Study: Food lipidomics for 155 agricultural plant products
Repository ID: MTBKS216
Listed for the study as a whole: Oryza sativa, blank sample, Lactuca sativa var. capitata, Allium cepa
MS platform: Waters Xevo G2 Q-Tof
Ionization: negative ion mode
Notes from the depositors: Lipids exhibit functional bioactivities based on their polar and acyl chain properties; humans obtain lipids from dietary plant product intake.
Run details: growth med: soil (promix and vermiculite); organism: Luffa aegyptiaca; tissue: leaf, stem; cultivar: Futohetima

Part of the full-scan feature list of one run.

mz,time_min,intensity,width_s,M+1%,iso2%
153.8686,0.06,3.2e2,2,-,-
144.8786,0.06,4.1e2,3,-,-
243.8940,0.06,2.9e2,3,-,-
109.0386,0.07,7.7e2,3,-,-
206.9723,0.07,3.5e2,3,-,-
305.9372,0.08,3.2e2,2,-,-
132.8697,0.09,2.7e2,2,-,-
100.9301,0.09,3.2e2,2,-,-
162.8372,0.09,3.5e2,3,-,-
144.8828,0.09,3.2e2,3,-,-
210.9516,0.10,3.9e2,4,-,-
137.0058,0.10,3.9e2,1,-,-
168.8874,0.10,2.5e2,2,-,-
303.9370,0.10,3.2e2,2,-,-
320.7179,0.10,2.9e2,2,-,-
243.9022,0.10,2.8e2,3,-,-
256.9587,0.11,2.4e2,4,-,-
322.7148,0.11,3.6e2,3,-,-
106.0399,0.12,2.6e2,2,-,-
178.9760,0.13,4.5e2,1,-,-
187.8591,0.13,2.4e2,1,-,-
160.8417,0.14,4.2e2,3,-,-
162.8346,0.14,3.2e2,1,-,-
195.8120,0.15,6.9e2,6,-,-
255.8261,0.15,3.2e2,3,-,-
207.8404,0.15,2.4e2,2,-,-
100.9351,0.15,5.2e2,3,-,-
199.8026,0.15,3.9e2,3,-,-
206.9746,0.15,3.6e2,1,-,-
134.0362,0.15,3.3e2,4,-,-
255.8210,0.16,4.9e2,5,-,-
125.8737,0.16,4.1e2,2,-,-
322.7188,0.16,2.3e2,1,-,-
141.8676,0.16,3.9e2,2,-,-
214.8854,0.16,3.7e2,2,-,-
320.7172,0.16,2.6e2,4,-,-
127.8724,0.17,4.2e2,2,-,-
297.8696,0.17,3.0e2,1,-,-
137.0090,0.17,2.5e2,1,-,-
199.8066,0.18,5.8e2,2,-,-
